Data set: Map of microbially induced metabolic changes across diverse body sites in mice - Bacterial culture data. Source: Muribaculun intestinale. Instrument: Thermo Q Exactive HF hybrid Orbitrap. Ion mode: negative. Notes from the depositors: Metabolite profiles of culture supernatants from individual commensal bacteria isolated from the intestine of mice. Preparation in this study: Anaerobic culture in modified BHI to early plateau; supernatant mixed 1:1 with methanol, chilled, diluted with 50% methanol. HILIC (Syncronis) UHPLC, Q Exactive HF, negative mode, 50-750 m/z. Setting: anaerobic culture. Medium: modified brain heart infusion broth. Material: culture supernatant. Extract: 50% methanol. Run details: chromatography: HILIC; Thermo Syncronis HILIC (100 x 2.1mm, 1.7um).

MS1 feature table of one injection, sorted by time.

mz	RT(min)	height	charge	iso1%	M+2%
250.093	8.09	8.6e4	1	9	-
360.176	8.09	3.4e4	-	-	-
439.218	8.09	3.3e4	1	20	-
403.197	8.09	2.9e4	-	-	-
293.160	8.09	1.8e4	-	-	-
303.062	8.09	1.5e4	-	-	-
427.218	8.09	1.4e4	-	-	-
350.134	8.09	1.3e4	-	-	-
508.236	8.09	1.3e4	-	-	-
208.082	8.09	1.3e4	-	-	-
672.333	8.09	1.3e4	1	30	-
267.095	8.10	7.6e4	-	-	-
157.872	8.10	4.1e4	-	-	-
454.265	8.10	3.0e4	1	25	-
386.153	8.10	2.4e4	-	-	-
417.234	8.10	1.8e4	-	-	-
253.079	8.10	1.6e4	-	-	-
335.082	8.10	1.2e4	-	-	-
264.109	8.12	1.1e5	1	11	-
132.867	8.12	1.0e5	-	-	-
134.864	8.12	5.8e4	-	-	-
241.079	8.12	5.4e4	-	-	-
134.865	8.12	4.3e4	-	-	-
136.862	8.12	2.6e4	-	-	-
473.223	8.12	2.3e4	1	19	-
349.160	8.12	2.2e4	1	18	-
356.142	8.12	1.5e4	-	-	-
688.326	8.12	1.4e4	-	-	-
320.127	8.12	1.4e4	-	-	-
459.244	8.12	1.3e4	-	-	-
447.190	8.13	7.1e4	1	19	-
237.087	8.13	6.9e4	1	10	-
574.253	8.13	2.0e4	1	21	-
142.981	8.13	1.2e4	-	-	-
293.113	8.14	7.0e4	-	-	-
198.049	8.14	5.5e4	-	-	-
174.076	8.14	4.8e4	-	-	-
364.161	8.14	1.7e4	-	-	-
331.169	8.14	1.6e4	-	-	-
326.132	8.15	8.2e4	1	7	-
312.116	8.15	7.3e4	1	12	-
277.085	8.15	6.2e4	-	-	-
505.195	8.15	4.4e4	-	-	-
435.198	8.15	4.3e4	-	-	-
279.097	8.15	4.0e4	-	-	-
360.187	8.15	3.8e4	-	-	-
406.192	8.15	2.6e4	1	14	-
242.125	8.15	2.4e4	-	-	-
386.203	8.15	2.1e4	-	-	-
275.069	8.15	1.7e4	-	-	-
526.213	8.15	1.3e4	-	-	-
431.213	8.15	1.2e4	-	-	-
187.108	8.17	7.7e4	-	-	-
309.108	8.17	4.6e4	-	-	-
373.171	8.17	3.0e4	-	-	-
112.963	8.17	1.9e4	-	-	-
415.181	8.17	1.7e4	-	-	-
306.111	8.17	1.3e4	-	-	-
329.181	8.18	7.6e4	-	-	-
640.328	8.18	7.3e4	1	33	-
102.948	8.18	5.9e4	-	-	-
360.176	8.18	5.4e4	1	16	-
267.097	8.18	4.5e4	1	15	-
187.941	8.18	3.7e4	-	-	-
181.071	8.18	3.5e4	-	-	-
348.122	8.18	3.0e4	1	15	-
258.915	8.18	2.6e4	-	-	-
299.918	8.18	1.4e4	-	-	-
300.191	8.18	1.3e4	-	-	-
388.171	8.19	7.6e4	-	-	-
258.069	8.19	6.3e4	-	-	-
216.048	8.19	5.3e4	-	-	-
144.027	8.19	3.3e4	-	-	-
421.181	8.19	2.3e4	-	-	-
84.009	8.19	2.0e4	-	-	-
274.090	8.19	1.8e4	-	-	-
72.009	8.19	1.7e4	-	-	-
187.996	8.19	1.5e4	-	-	-
211.033	8.19	1.5e4	-	-	-
240.009	8.19	1.5e4	-	-	-
160.061	8.19	1.2e4	-	-	-
113.035	8.20	1.0e5	-	-	-
114.019	8.20	5.4e4	-	-	-
230.113	8.20	3.7e4	-	-	-
187.072	8.20	3.4e4	-	-	-
359.192	8.20	2.0e4	-	-	-
470.260	8.20	1.3e4	-	-	-
248.904	8.20	1.3e4	-	-	-
403.218	8.20	1.1e4	-	-	-
355.197	8.22	9.1e4	1	17	-
256.129	8.22	8.8e4	-	-	-
560.237	8.22	6.4e4	1	22	-
227.064	8.22	5.1e4	-	-	-
575.336	8.22	3.6e4	-	-	-
146.923	8.22	3.3e4	-	-	-
375.187	8.22	3.0e4	1	17	-
213.048	8.22	2.4e4	-	-	-
445.228	8.22	1.3e4	-	-	-
273.108	8.22	1.3e4	-	-	-
271.090	8.23	6.6e4	-	-	-
374.155	8.23	6.5e4	1	17	-
379.170	8.23	3.0e4	1	17	-
211.108	8.23	2.0e4	-	-	-
182.056	8.23	1.7e4	-	-	-
389.202	8.23	1.3e4	-	-	-
494.221	8.23	1.3e4	-	-	-
337.150	8.23	1.3e4	-	-	-
308.124	8.24	9.3e4	-	-	-
594.250	8.24	3.6e4	1	26	-
704.305	8.24	3.3e4	1	36	-
277.121	8.24	2.6e4	-	-	-
435.186	8.24	2.4e4	1	26	-
248.959	8.24	1.9e4	-	-	-
486.255	8.24	1.5e4	-	-	-
262.085	8.24	1.3e4	-	-	-
366.129	8.24	1.2e4	-	-	-
457.228	8.24	1.2e4	-	-	-
302.134	8.25	1.0e5	1	13	-
412.218	8.25	5.6e4	1	22	-
502.773	8.25	2.3e4	-	-	-
498.255	8.25	2.2e4	-	-	-
642.321	8.25	1.4e4	-	-	-
429.161	8.25	1.3e4	-	-	-
318.165	8.27	8.2e4	-	-	-
388.171	8.27	4.6e4	-	-	-
477.281	8.27	3.8e4	1	27	-
438.234	8.27	3.1e4	-	-	-
257.074	8.27	2.9e4	-	-	-
740.321	8.27	1.8e4	1	34	-
677.237	8.27	1.6e4	-	-	-
224.076	8.27	1.6e4	-	-	-
372.187	8.27	1.6e4	-	-	-
429.197	8.27	1.3e4	-	-	-
178.071	8.27	1.2e4	-	-	-
201.037	8.27	1.1e4	-	-	-
323.027	8.28	9.6e4	1	7	-
346.160	8.28	8.4e4	1	15	-
331.161	8.28	4.1e4	1	17	-
171.077	8.28	3.7e4	-	-	-
362.874	8.28	2.0e4	-	-	-
420.197	8.28	1.6e4	-	-	-
167.996	8.28	1.3e4	-	-	-
270.119	8.28	1.2e4	-	-	-
495.255	8.29	4.8e4	1	21	-
569.291	8.29	4.6e4	-	-	-
484.239	8.29	3.1e4	1	27	-
511.265	8.29	2.8e4	1	28	-
510.216	8.29	1.1e4	-	-	-
126.880	8.30	1.1e5	-	-	-
559.271	8.30	1.1e5	-	-	-
170.870	8.30	9.7e4	-	-	-
102.948	8.30	6.1e4	-	-	-
172.867	8.30	5.2e4	-	-	-
180.899	8.30	4.4e4	-	-	-
263.069	8.30	4.1e4	-	-	-
258.914	8.30	2.7e4	-	-	-
573.265	8.30	1.8e4	-	-	-
390.868	8.30	1.7e4	-	-	-
301.150	8.32	6.9e4	-	-	-
514.249	8.32	4.8e4	-	-	-
380.228	8.32	4.7e4	1	18	-
187.941	8.32	4.6e4	-	-	-
406.181	8.32	3.0e4	1	20	-
318.129	8.32	2.1e4	-	-	-
232.931	8.32	1.9e4	-	-	-
296.064	8.32	1.9e4	-	-	-
361.171	8.32	1.8e4	-	-	-
417.197	8.32	1.6e4	-	-	-
566.256	8.32	1.4e4	-	-	-
405.205	8.32	1.3e4	-	-	-
470.223	8.32	1.2e4	-	-	-
290.134	8.33	9.9e4	-	-	-
332.145	8.33	7.1e4	-	-	-
373.171	8.33	7.0e4	1	17	-
245.042	8.33	4.4e4	-	-	-
236.014	8.33	4.3e4	-	-	-
245.970	8.33	4.0e4	-	-	-
560.255	8.33	4.0e4	-	-	-
145.014	8.33	3.7e4	-	-	-
341.181	8.33	2.7e4	1	17	-
309.108	8.33	2.5e4	-	-	-
165.018	8.33	2.4e4	-	-	-
344.038	8.33	2.4e4	-	-	-
371.192	8.33	2.3e4	-	-	-
445.192	8.33	1.9e4	-	-	-
431.150	8.33	1.8e4	-	-	-
405.197	8.33	1.7e4	-	-	-
299.135	8.33	1.7e4	-	-	-
340.197	8.33	1.5e4	-	-	-
230.006	8.33	1.5e4	-	-	-
500.234	8.33	1.5e4	-	-	-
645.307	8.33	1.4e4	-	-	-
171.910	8.33	1.4e4	-	-	-
433.192	8.33	1.4e4	-	-	-
129.019	8.33	1.1e4	-	-	-
475.202	8.34	8.6e4	-	-	-
543.276	8.34	7.9e4	-	-	-
685.315	8.34	5.5e4	2	70	-
360.140	8.34	5.0e4	-	-	-
463.148	8.34	4.1e4	-	-	-
502.213	8.34	2.9e4	-	-	-
173.092	8.34	2.9e4	-	-	-
188.103	8.34	2.9e4	-	-	-
716.344	8.34	2.7e4	-	-	-
489.200	8.34	2.5e4	-	-	-
501.229	8.34	1.4e4	-	-	-
287.135	8.35	3.8e4	-	-	-
431.176	8.35	3.4e4	-	-	-
229.082	8.35	2.2e4	-	-	-
213.048	8.35	2.0e4	-	-	-
229.155	8.35	1.8e4	-	-	-
336.130	8.35	1.3e4	-	-	-
546.732	8.37	7.7e4	-	-	-
428.213	8.37	4.8e4	-	-	-
604.245	8.37	4.7e4	-	-	-
457.192	8.37	1.3e4	-	-	-
372.268	8.37	1.2e4	-	-	-
272.124	8.37	1.2e4	-	-	-
444.208	8.37	1.1e4	-	-	-
174.087	8.38	9.1e4	-	-	-
613.263	8.38	4.6e4	1	22	-
131.082	8.38	4.4e4	-	-	-
304.032	8.38	3.8e4	-	-	-
252.145	8.38	3.5e4	-	-	-
157.011	8.38	3.2e4	-	-	-
628.307	8.38	3.0e4	1	32	-
573.250	8.38	3.0e4	-	-	-
355.172	8.38	1.7e4	-	-	-
572.266	8.38	1.5e4	-	-	-
162.838	8.39	6.3e4	-	-	-
160.841	8.39	5.6e4	-	-	-
306.093	8.39	3.5e4	1	14	-
102.948	8.39	3.3e4	-	-	-
503.159	8.39	3.3e4	1	27	-
132.867	8.39	2.6e4	-	-	-
385.255	8.39	2.5e4	-	-	-
463.265	8.39	1.8e4	-	-	-
134.864	8.39	1.6e4	-	-	-
258.914	8.39	1.4e4	-	-	-
399.270	8.39	1.3e4	-	-	-
232.093	8.40	5.1e4	-	-	-
243.059	8.40	4.6e4	-	-	-
566.748	8.40	3.1e4	2	47	-
290.134	8.40	2.3e4	-	-	-
288.119	8.40	2.1e4	-	-	-
335.132	8.40	1.8e4	-	-	-
310.101	8.40	1.2e4	-	-	-
302.134	8.40	1.1e4	-	-	-
371.264	8.42	6.2e4	-	-	-
586.282	8.42	5.1e4	1	24	-
660.308	8.42	4.8e4	1	25	-
346.054	8.42	3.0e4	-	-	-
327.166	8.42	2.9e4	-	-	-
229.988	8.42	1.5e4	-	-	-
461.187	8.43	5.0e4	1	18	-
100.926	8.43	3.3e4	-	-	-
171.006	8.43	2.8e4	-	-	-
318.129	8.43	2.4e4	-	-	-
456.208	8.43	2.1e4	-	-	-
389.221	8.43	1.4e4	-	-	-
391.233	8.43	1.3e4	-	-	-
529.260	8.43	1.2e4	-	-	-
550.213	8.44	1.0e5	1	26	-
746.352	8.44	9.1e4	1	36	-
332.145	8.44	6.8e4	-	-	-
276.119	8.44	3.5e4	1	8	-
630.305	8.44	2.5e4	-	-	-
511.322	8.44	2.0e4	-	-	-
594.250	8.44	2.0e4	1	30	-
119.924	8.44	1.8e4	-	-	-
326.182	8.44	1.2e4	-	-	-
203.066	8.45	1.1e5	1	6	-
366.213	8.45	1.0e5	1	18	-
357.249	8.45	9.4e4	1	19	-
213.016	8.45	9.3e4	-	-	-
210.087	8.45	9.3e4	-	-	-
403.181	8.45	7.7e4	1	16	-
676.303	8.45	2.7e4	-	-	-
301.129	8.45	2.0e4	-	-	-
195.005	8.45	1.8e4	-	-	-
419.176	8.45	1.3e4	-	-	-
296.085	8.45	1.2e4	-	-	-
246.108	8.47	1.1e5	1	9	-
393.151	8.47	1.1e5	-	-	-
549.165	8.47	9.2e4	1	23	-
260.087	8.47	6.2e4	-	-	-
464.122	8.47	4.2e4	-	-	-
722.297	8.47	3.2e4	-	-	-
435.234	8.47	2.7e4	-	-	-
556.271	8.47	2.5e4	1	20	-
488.197	8.47	2.1e4	1	23	-
306.129	8.47	1.5e4	-	-	-
487.213	8.48	5.6e4	-	-	-
161.056	8.48	5.4e4	-	-	-
433.192	8.48	2.5e4	-	-	-
385.171	8.48	2.5e4	-	-	-
367.070	8.48	2.1e4	-	-	-
373.171	8.48	2.0e4	-	-	-
320.171	8.48	1.9e4	-	-	-
338.182	8.49	9.0e4	1	15	-
547.224	8.49	6.5e4	-	-	-
414.197	8.49	5.0e4	-	-	-
346.124	8.49	4.1e4	-	-	-
460.203	8.49	3.4e4	-	-	-
526.249	8.49	2.1e4	-	-	-
544.223	8.49	2.0e4	-	-	-
458.296	8.49	1.2e4	-	-	-
191.066	8.50	1.1e5	-	-	-
253.129	8.50	1.1e5	-	-	-
219.061	8.50	1.0e5	-	-	-
395.203	8.50	8.9e4	-	-	-
368.192	8.50	4.8e4	-	-	-
262.103	8.50	2.4e4	-	-	-
357.176	8.50	2.4e4	-	-	-
587.265	8.50	1.7e4	-	-	-
357.224	8.50	1.6e4	-	-	-
543.239	8.50	1.3e4	-	-	-
355.233	8.50	1.2e4	-	-	-
292.165	8.52	9.2e4	-	-	-
259.103	8.52	9.1e4	-	-	-
373.207	8.52	7.4e4	1	20	-
311.036	8.52	5.9e4	-	-	-
352.197	8.52	3.4e4	-	-	-
185.056	8.52	2.1e4	-	-	-
341.145	8.52	1.9e4	-	-	-
200.017	8.52	1.7e4	-	-	-
273.119	8.52	1.6e4	-	-	-
691.232	8.52	1.2e4	-	-	-
486.291	8.52	1.1e4	-	-	-
88.040	8.53	8.4e4	-	-	-
329.218	8.53	6.0e4	1	14	-
358.106	8.53	5.7e4	-	-	-
218.077	8.53	5.6e4	-	-	-
343.233	8.53	3.8e4	-	-	-
433.155	8.53	3.1e4	-	-	-
343.208	8.53	1.7e4	-	-	-
304.114	8.53	1.6e4	-	-	-
329.145	8.53	1.5e4	-	-	-
326.168	8.53	1.4e4	-	-	-
115.003	8.53	1.3e4	-	-	-
229.011	8.54	9.2e4	-	-	-
559.234	8.54	4.6e4	-	-	-
396.187	8.54	4.5e4	-	-	-
171.910	8.54	3.3e4	-	-	-
285.101	8.54	2.7e4	-	-	-
453.208	8.54	2.0e4	-	-	-
429.197	8.54	2.0e4	-	-	-
135.894	8.54	1.7e4	-	-	-
387.234	8.54	1.3e4	-	-	-
118.926	8.54	1.3e4	-	-	-
428.228	8.54	1.3e4	-	-	-
382.171	8.54	1.2e4	-	-	-
257.124	8.56	5.7e4	-	-	-
324.166	8.56	5.6e4	-	-	-
136.891	8.56	4.3e4	-	-	-
290.098	8.56	2.9e4	-	-	-
145.014	8.56	2.8e4	-	-	-
165.018	8.56	2.6e4	-	-	-
543.687	8.56	2.6e4	2	34	-
371.155	8.57	1.2e5	-	-	-
575.229	8.57	1.0e5	-	-	-
260.087	8.57	8.2e4	-	-	-
222.048	8.57	5.5e4	-	-	-
253.986	8.57	5.1e4	-	-	-
215.066	8.57	2.5e4	-	-	-
415.229	8.57	2.4e4	-	-	-
191.986	8.57	2.1e4	-	-	-
549.277	8.57	1.9e4	-	-	-
209.997	8.57	1.8e4	-	-	-
309.004	8.57	1.7e4	-	-	-
331.124	8.57	1.7e4	-	-	-
515.263	8.57	1.6e4	-	-	-
381.187	8.57	1.6e4	-	-	-
236.022	8.57	1.6e4	-	-	-
698.309	8.57	1.2e4	-	-	-
272.171	8.58	8.7e4	-	-	-
673.266	8.58	8.2e4	1	29	-
276.137	8.58	5.4e4	-	-	-
359.228	8.58	5.2e4	1	15	-
423.161	8.58	3.5e4	2	31	-
420.233	8.58	3.5e4	1	17	-
155.059	8.58	2.9e4	-	-	-
93.045	8.58	2.6e4	-	-	-
333.140	8.58	2.2e4	-	-	-
309.130	8.58	1.6e4	-	-	-
110.072	8.58	1.3e4	-	-	-
114.949	8.59	3.9e4	-	-	-
159.938	8.59	2.2e4	-	-	-
84.938	8.59	1.3e4	-	-	-
374.130	8.60	5.5e4	-	-	-
344.090	8.60	4.4e4	-	-	-
711.402	8.60	2.6e4	-	-	-
243.061	8.60	2.5e4	-	-	-
373.219	8.60	1.8e4	-	-	-
488.198	8.62	9.9e4	-	-	-
301.187	8.62	8.8e4	-	-	-
372.223	8.62	4.0e4	1	17	-
335.156	8.62	2.4e4	-	-	-
308.160	8.62	2.2e4	-	-	-
341.218	8.62	1.6e4	-	-	-
